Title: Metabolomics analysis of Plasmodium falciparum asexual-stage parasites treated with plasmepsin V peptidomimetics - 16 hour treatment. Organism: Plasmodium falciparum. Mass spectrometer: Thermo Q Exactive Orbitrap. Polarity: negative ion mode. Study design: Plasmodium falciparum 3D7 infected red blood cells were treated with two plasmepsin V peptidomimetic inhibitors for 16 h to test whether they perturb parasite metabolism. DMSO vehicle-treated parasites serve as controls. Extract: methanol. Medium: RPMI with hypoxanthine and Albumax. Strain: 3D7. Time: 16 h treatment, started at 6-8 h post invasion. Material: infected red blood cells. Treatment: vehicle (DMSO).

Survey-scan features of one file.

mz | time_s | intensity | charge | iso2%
559.815 | 509 | 4.6e5 | - | -
218.103 | 511 | 6.3e5 | 1 | -
632.795 | 525 | 3.7e5 | - | -
738.760 | 529 | 3.8e5 | - | -
771.745 | 529 | 3.4e5 | - | -
359.125 | 536 | 7.9e5 | 1 | -
179.059 | 537 | 4.2e5 | 2 | -
89.024 | 566 | 6.4e5 | - | -
89.024 | 570 | 7.1e5 | - | -
100.986 | 572 | 7.0e6 | - | -
89.024 | 581 | 1.8e6 | - | -
164.072 | 583 | 4.3e6 | 1 | -
351.919 | 587 | 4.1e5 | - | -
331.923 | 588 | 5.8e5 | - | -
384.905 | 588 | 3.5e5 | - | -
298.937 | 589 | 4.0e5 | - | -
474.906 | 589 | 4.5e5 | 1 | -
302.970 | 590 | 1.4e6 | 1 | -
368.942 | 590 | 9.5e5 | - | -
197.006 | 591 | 4.0e6 | 1 | -
337.016 | 591 | 5.4e5 | 1 | -
408.935 | 591 | 4.6e5 | - | -
136.028 | 591 | 3.6e5 | - | -
135.031 | 592 | 2.1e7 | 1 | -
262.977 | 592 | 1.4e6 | 1 | -
219.014 | 592 | 1.1e6 | 1 | -
315.034 | 592 | 6.4e5 | 1 | -
157.013 | 593 | 7.9e6 | 1 | -
236.999 | 593 | 9.5e5 | 1 | -
293.052 | 593 | 7.4e5 | 1 | -
315.960 | 593 | 3.4e5 | - | -
395.112 | 594 | 9.0e5 | - | -
417.094 | 594 | 7.6e5 | - | -
439.076 | 595 | 4.4e5 | 1 | -
554.985 | 605 | 4.5e5 | - | -
237.045 | 605 | 3.7e5 | - | -
660.950 | 605 | 3.3e5 | 1 | -
576.967 | 606 | 5.6e5 | 1 | -
405.030 | 607 | 1.2e6 | - | -
471.002 | 607 | 7.4e5 | 1 | -
533.002 | 613 | 3.6e5 | - | -
128.035 | 614 | 8.3e6 | 1 | -
449.020 | 614 | 4.1e5 | - | -
150.017 | 614 | 4.1e5 | - | -
131.091 | 616 | 7.0e5 | - | -
487.306 | 616 | 3.3e5 | 1 | -
130.087 | 619 | 1.0e7 | - | -
427.039 | 619 | 3.7e5 | - | -
365.038 | 621 | 2.8e6 | - | -
343.056 | 622 | 2.7e6 | 1 | 7
689.430 | 623 | 8.0e6 | - | -
299.066 | 623 | 5.4e6 | 1 | 6
603.137 | 623 | 1.1e6 | 1 | -
915.599 | 624 | 2.1e6 | 1 | 20
863.220 | 624 | 3.4e5 | - | -
625.120 | 625 | 5.2e5 | 1 | -
387.046 | 625 | 3.6e5 | - | -
237.044 | 626 | 1.3e6 | - | -
237.059 | 626 | 1.3e6 | - | -
237.145 | 626 | 4.3e5 | - | -
277.084 | 626 | 1.3e6 | 1 | -
690.433 | 627 | 3.1e6 | 1 | -
581.155 | 627 | 5.7e5 | - | -
448.180 | 627 | 4.4e5 | - | -
366.041 | 627 | 3.6e5 | - | -
519.154 | 628 | 3.9e6 | - | -
237.052 | 628 | 1.3e6 | - | -
257.058 | 628 | 6.3e5 | - | -
93.973 | 628 | 4.9e5 | - | -
303.063 | 629 | 2.1e6 | 1 | -
779.237 | 629 | 5.3e5 | - | -
758.258 | 629 | 5.1e5 | 1 | -
259.073 | 630 | 3.2e7 | 1 | 4
497.172 | 630 | 1.8e7 | 1 | 11
299.092 | 630 | 1.0e7 | 1 | 4
735.272 | 630 | 2.3e6 | 1 | 23
713.291 | 630 | 1.5e6 | - | -
521.152 | 630 | 4.2e5 | - | -
951.391 | 630 | 4.1e5 | - | -
1017.335 | 630 | 3.9e5 | - | -
237.091 | 631 | 3.9e8 | 1 | 4
475.190 | 631 | 2.9e7 | 1 | 10
520.156 | 631 | 7.7e5 | - | -
973.372 | 631 | 4.3e5 | - | -
93.973 | 631 | 4.2e5 | - | -
995.354 | 632 | 4.5e5 | 1 | -
184.098 | 632 | 3.6e5 | - | -
632.174 | 632 | 3.4e5 | - | -
463.260 | 633 | 5.4e5 | - | -
136.007 | 633 | 5.0e5 | - | -
236.996 | 633 | 3.5e5 | - | -
237.124 | 634 | 1.8e6 | - | -
757.256 | 634 | 1.5e6 | - | -
714.293 | 634 | 4.7e5 | - | -
237.111 | 635 | 1.8e6 | - | -
93.973 | 635 | 4.2e5 | - | -
146.046 | 640 | 8.0e5 | 1 | -
322.069 | 640 | 3.4e5 | - | -
471.002 | 641 | 4.7e5 | 1 | -
576.966 | 643 | 4.0e5 | - | -
740.497 | 644 | 9.5e5 | 1 | 12
162.960 | 646 | 6.0e5 | - | -
514.325 | 647 | 6.5e6 | 1 | 5
178.072 | 647 | 9.2e5 | 1 | -
130.087 | 649 | 8.5e6 | 1 | -
188.939 | 652 | 2.4e6 | - | -
206.950 | 653 | 1.3e6 | - | -
146.966 | 654 | 8.3e5 | - | -
367.882 | 659 | 6.6e5 | 1 | -
440.861 | 660 | 8.1e5 | 1 | 4
400.868 | 661 | 2.6e6 | 1 | -
294.904 | 661 | 1.6e6 | 1 | 2
347.886 | 661 | 9.1e5 | 1 | -
612.798 | 661 | 7.8e5 | 1 | 5
506.832 | 661 | 7.2e5 | 1 | -
484.851 | 661 | 3.9e5 | 1 | -
228.932 | 662 | 2.3e6 | - | -
334.896 | 662 | 1.6e6 | - | -
312.914 | 662 | 6.5e5 | - | -
824.728 | 662 | 6.0e5 | - | -
188.036 | 668 | 4.0e5 | 1 | 6
232.026 | 669 | 4.1e5 | - | -
148.044 | 672 | 3.2e6 | 1 | 5
225.065 | 675 | 3.5e5 | 1 | -
203.083 | 677 | 1.7e6 | 1 | 1
215.104 | 691 | 3.4e5 | 1 | -
222.099 | 699 | 4.3e5 | 1 | -
166.054 | 710 | 1.9e6 | - | -
100.986 | 717 | 1.1e6 | - | -
149.046 | 717 | 4.9e5 | 1 | -
116.072 | 727 | 1.8e6 | - | -
87.009 | 727 | 3.3e5 | - | -
177.041 | 729 | 4.4e6 | 1 | -
513.329 | 738 | 2.1e6 | - | -
114.056 | 738 | 1.1e6 | - | -
290.088 | 741 | 1.0e6 | 1 | 3
451.329 | 742 | 3.6e6 | 1 | -
236.078 | 745 | 4.2e5 | 1 | -
287.052 | 752 | 1.2e6 | 1 | 3
100.986 | 752 | 7.1e5 | - | -
222.915 | 753 | 4.2e5 | - | -
135.030 | 755 | 2.5e6 | 1 | -
253.087 | 757 | 4.3e5 | 1 | 5
100.986 | 760 | 5.6e5 | - | -
320.093 | 760 | 5.1e5 | - | -
222.099 | 762 | 6.9e5 | 1 | 2
100.986 | 765 | 5.3e5 | - | -
180.067 | 767 | 5.1e6 | 1 | 1
191.056 | 767 | 1.2e6 | 1 | -
383.123 | 767 | 4.4e5 | 1 | -
179.056 | 768 | 7.0e6 | 1 | 1
202.049 | 768 | 1.3e6 | 1 | 1
678.502 | 768 | 3.5e5 | 1 | -
242.041 | 770 | 6.4e5 | 1 | -
308.013 | 770 | 4.2e5 | 1 | -
100.986 | 771 | 4.9e5 | - | -
156.943 | 782 | 5.4e5 | 1 | -
290.088 | 787 | 1.6e6 | 1 | 2
100.986 | 796 | 3.9e5 | - | -
204.914 | 797 | 5.3e5 | 1 | 8
220.887 | 803 | 3.5e5 | - | -
121.030 | 806 | 3.3e5 | - | -
346.056 | 808 | 2.2e6 | 1 | 2
318.077 | 808 | 3.5e5 | 1 | -
165.020 | 813 | 2.1e6 | 1 | -
578.010 | 814 | 3.9e5 | 1 | 12
684.086 | 814 | 3.8e5 | - | -
662.103 | 814 | 1.1e7 | 1 | 6
540.052 | 814 | 2.0e6 | 1 | 5
96.970 | 814 | 7.9e5 | - | -
700.059 | 814 | 4.8e5 | 1 | 14
98.967 | 816 | 6.0e5 | - | -
377.130 | 819 | 5.5e5 | 1 | -
698.081 | 820 | 5.6e5 | 1 | -
219.028 | 820 | 4.0e5 | - | -
181.072 | 822 | 1.4e7 | 1 | 1
96.970 | 822 | 4.6e6 | - | -
98.967 | 822 | 2.0e6 | - | -
195.051 | 827 | 1.3e7 | 1 | 1
197.808 | 828 | 1.3e6 | - | -
195.811 | 828 | 1.0e6 | - | -
199.805 | 828 | 5.8e5 | - | -
217.048 | 829 | 4.1e7 | 1 | 35
165.041 | 829 | 1.8e6 | 1 | 1
318.096 | 830 | 3.5e5 | 1 | -
96.970 | 831 | 1.0e7 | - | -
98.967 | 831 | 4.1e6 | - | -
471.105 | 832 | 4.8e5 | 1 | -
92.928 | 834 | 3.6e5 | - | -
507.082 | 835 | 4.0e5 | - | -
373.210 | 835 | 3.8e5 | - | -
246.057 | 836 | 3.4e5 | - | -
275.054 | 838 | 3.8e6 | 1 | 33
110.899 | 838 | 1.2e6 | - | -
258.764 | 838 | 4.3e5 | - | -
332.697 | 838 | 4.1e5 | - | -
182.834 | 838 | 3.5e5 | - | -
334.694 | 838 | 3.4e5 | - | -
184.832 | 839 | 4.2e5 | - | -
260.761 | 839 | 3.3e5 | - | -
108.902 | 840 | 1.7e6 | - | -
245.078 | 841 | 1.1e6 | 1 | -
256.767 | 842 | 3.3e5 | - | -
96.970 | 843 | 1.4e7 | 1 | 42
263.134 | 843 | 7.6e5 | - | -
134.926 | 843 | 6.0e5 | - | -
713.476 | 844 | 3.7e6 | - | -
715.474 | 844 | 1.5e6 | 1 | 9
191.056 | 844 | 5.7e5 | - | -
215.005 | 844 | 4.3e5 | - | -
130.051 | 845 | 1.4e6 | 1 | -
215.067 | 845 | 6.5e5 | - | -
215.016 | 845 | 5.4e5 | - | -
215.011 | 846 | 8.1e5 | - | -
214.993 | 846 | 5.1e5 | - | -
395.097 | 846 | 4.1e5 | 1 | 37
172.831 | 846 | 3.5e5 | - | -
275.088 | 847 | 8.6e5 | 1 | -
215.033 | 848 | 1.1e8 | 1 | 33
487.306 | 848 | 1.2e7 | 1 | 34
261.138 | 848 | 2.2e6 | - | -
714.479 | 848 | 1.4e6 | - | -
197.808 | 848 | 1.2e6 | - | -
134.895 | 848 | 8.1e5 | - | -
170.833 | 848 | 5.4e5 | - | -
132.868 | 848 | 5.0e5 | - | -
417.965 | 848 | 4.6e5 | - | -
134.865 | 848 | 4.3e5 | - | -
160.842 | 848 | 4.2e5 | - | -
169.834 | 848 | 3.8e5 | - | -
90.936 | 849 | 3.5e5 | - | -
345.036 | 850 | 3.5e5 | - | -
306.077 | 850 | 3.7e7 | 1 | 4
89.024 | 850 | 9.6e5 | - | -
380.010 | 850 | 6.7e5 | 1 | 39
272.089 | 850 | 5.9e5 | 1 | -
215.061 | 850 | 3.9e5 | - | -
88.040 | 851 | 1.2e6 | - | -
166.039 | 851 | 4.9e5 | - | -
130.062 | 853 | 2.9e6 | 1 | -
344.033 | 853 | 2.4e6 | - | -
152.535 | 853 | 1.1e6 | - | -
203.995 | 853 | 4.5e5 | - | -
88.040 | 854 | 1.2e6 | 1 | -
89.024 | 854 | 1.0e6 | - | -
197.808 | 855 | 1.1e7 | - | -
195.811 | 855 | 8.8e6 | - | -
199.805 | 855 | 5.2e6 | - | -
160.842 | 855 | 2.2e6 | - | -
162.839 | 855 | 2.1e6 | - | -
168.018 | 857 | 5.9e5 | 1 | 6
230.018 | 857 | 3.7e5 | - | -
310.127 | 858 | 4.9e5 | 1 | -
244.059 | 862 | 2.0e6 | 1 | -
118.051 | 862 | 1.9e6 | 1 | 2
154.062 | 863 | 4.5e6 | 1 | -
298.115 | 863 | 3.2e6 | 1 | 3
182.059 | 863 | 7.0e5 | 1 | -
334.126 | 864 | 1.2e6 | - | -
101.024 | 864 | 5.5e5 | - | -
531.255 | 867 | 3.9e5 | - | -
533.253 | 869 | 4.1e5 | 1 | -
247.094 | 873 | 6.1e5 | 1 | -
321.914 | 875 | 4.6e5 | 1 | 21
326.109 | 876 | 5.7e5 | 1 | -
146.046 | 877 | 2.7e7 | 1 | 1
184.002 | 877 | 4.3e6 | 1 | 7
239.968 | 878 | 6.4e5 | 1 | 14
739.499 | 878 | 5.4e5 | - | -
331.055 | 878 | 3.6e5 | 1 | 10
102.056 | 878 | 3.5e5 | - | -
128.035 | 879 | 1.6e6 | - | -
364.065 | 879 | 9.5e5 | - | -
367.105 | 879 | 5.2e5 | 1 | -
101.024 | 881 | 1.0e6 | 1 | -
113.024 | 882 | 1.3e6 | 1 | -
158.970 | 882 | 8.1e5 | 1 | 12
261.002 | 882 | 5.3e5 | 1 | -
131.035 | 882 | 3.9e5 | - | -
279.012 | 882 | 3.5e5 | 1 | -
89.024 | 883 | 1.9e6 | - | -
359.120 | 883 | 1.5e6 | 1 | 4
119.035 | 883 | 1.1e6 | - | -
143.035 | 883 | 8.8e5 | 1 | 18
179.056 | 884 | 5.3e6 | 1 | 2
217.012 | 884 | 6.9e5 | 1 | 8
397.076 | 884 | 5.5e5 | 1 | 11
168.991 | 884 | 4.4e5 | 1 | -
161.046 | 885 | 1.2e6 | 1 | -
101.024 | 885 | 1.0e6 | 1 | -
156.991 | 885 | 6.8e5 | - | -
325.125 | 885 | 1.5e7 | 1 | 3
95.986 | 885 | 7.8e5 | - | -
243.039 | 885 | 3.3e5 | - | -
280.995 | 886 | 3.4e5 | - | -
363.081 | 887 | 4.5e5 | 1 | 5
145.062 | 888 | 3.8e7 | 1 | 1
127.051 | 888 | 1.4e6 | 1 | -
329.087 | 888 | 5.5e5 | 1 | 12
146.059 | 888 | 3.4e5 | - | -
183.018 | 889 | 4.8e6 | 1 | 7
245.018 | 889 | 1.8e6 | 1 | -
238.984 | 889 | 1.1e6 | 1 | 15
282.974 | 889 | 8.8e5 | 1 | 16
597.398 | 889 | 3.4e5 | 1 | -
320.930 | 893 | 8.8e5 | 1 | -
451.329 | 894 | 3.7e6 | 1 | -
513.329 | 894 | 1.7e6 | - | -
95.986 | 894 | 1.0e6 | 1 | 9
171.007 | 897 | 2.4e6 | 1 | -
95.986 | 897 | 9.6e5 | 1 | 9
225.953 | 898 | 3.5e5 | - | -
169.986 | 899 | 1.1e6 | 1 | 8
429.058 | 899 | 7.1e5 | 1 | -
208.962 | 899 | 5.0e5 | - | -
307.898 | 899 | 3.5e5 | - | -
132.030 | 900 | 5.0e6 | 1 | -
131.046 | 910 | 5.5e6 | 1 | 1
169.002 | 910 | 1.1e6 | 1 | 8
231.003 | 910 | 6.7e5 | 1 | 7
113.036 | 910 | 4.6e5 | 1 | -
224.969 | 911 | 4.8e5 | 1 | 17
306.914 | 911 | 4.3e5 | - | -
268.958 | 911 | 3.9e5 | - | -
606.075 | 914 | 4.7e5 | 1 | 7
124.007 | 915 | 4.5e5 | - | -
95.986 | 917 | 1.0e6 | - | -
426.022 | 919 | 5.8e5 | 1 | -
259.022 | 920 | 9.5e5 | 1 | -
261.038 | 920 | 4.2e5 | 1 | -
347.040 | 924 | 1.4e6 | 1 | 2
384.996 | 924 | 3.7e5 | 1 | -
95.986 | 925 | 1.4e6 | - | -
677.499 | 925 | 8.2e5 | - | -
438.772 | 925 | 6.3e5 | - | -
238.859 | 926 | 2.4e6 | - | -
374.773 | 927 | 1.2e6 | - | -
104.035 | 927 | 3.8e5 | - | -
116.960 | 928 | 1.8e7 | - | -
160.950 | 929 | 1.4e7 | - | -
336.818 | 929 | 3.2e6 | - | -
298.862 | 929 | 1.8e6 | - | -
118.958 | 929 | 1.3e6 | - | -
162.948 | 929 | 1.1e6 | - | -
229.083 | 929 | 8.3e5 | 1 | -
168.991 | 929 | 4.8e5 | - | -
294.826 | 929 | 4.4e5 | - | -
96.970 | 929 | 3.8e5 | - | -
474.729 | 930 | 5.1e5 | - | -
400.816 | 931 | 3.3e5 | 1 | 17
260.906 | 932 | 1.9e6 | - | -
216.916 | 932 | 1.7e6 | 1 | -
536.730 | 932 | 7.0e5 | - | -
236.861 | 933 | 1.1e7 | - | -
436.774 | 933 | 1.7e6 | - | -
292.828 | 933 | 1.5e6 | - | -
300.860 | 933 | 4.2e5 | - | -
430.740 | 933 | 4.2e5 | - | -
338.816 | 934 | 9.7e5 | - | -
254.873 | 934 | 6.3e5 | - | -
636.688 | 934 | 4.8e5 | - | -
512.685 | 934 | 4.3e5 | - | -
161.953 | 934 | 3.8e5 | - | -
117.019 | 934 | 3.5e5 | 1 | -
147.030 | 936 | 3.8e6 | 1 | -
129.019 | 936 | 5.0e5 | - | -
156.914 | 937 | 8.5e5 | - | -
376.771 | 937 | 4.6e5 | - | -
174.088 | 937 | 3.6e5 | 1 | -
154.916 | 938 | 5.4e6 | - | -
198.905 | 938 | 4.6e6 | 1 | 15
172.926 | 938 | 6.7e5 | - | -
95.986 | 939 | 1.9e6 | - | -
139.976 | 939 | 1.7e6 | - | -
398.818 | 939 | 1.1e6 | - | -
104.035 | 940 | 2.1e6 | 1 | -
203.992 | 940 | 4.6e5 | - | -
678.502 | 942 | 3.5e5 | - | -
574.686 | 944 | 3.5e5 | - | -
95.986 | 948 | 1.4e6 | - | -
96.970 | 955 | 3.7e6 | - | -
372.794 | 958 | 8.0e5 | 1 | -
472.750 | 958 | 3.4e5 | - | -
328.805 | 959 | 4.0e5 | - | -
272.838 | 960 | 2.7e6 | - | -
152.936 | 961 | 1.2e6 | - | -
192.890 | 961 | 5.6e5 | - | -
408.770 | 961 | 4.3e5 | - | -
196.926 | 962 | 3.6e6 | 1 | 7
234.882 | 962 | 9.3e5 | - | -
330.880 | 962 | 6.4e5 | - | -
274.836 | 962 | 5.7e5 | - | -
214.892 | 962 | 3.5e5 | - | -
190.892 | 963 | 3.7e6 | - | -
232.903 | 963 | 2.7e6 | - | -
252.848 | 963 | 1.6e6 | - | -
406.791 | 963 | 4.4e5 | - | -
270.859 | 963 | 3.6e5 | - | -
96.970 | 964 | 1.1e7 | - | -
225.161 | 964 | 3.4e6 | 1 | -
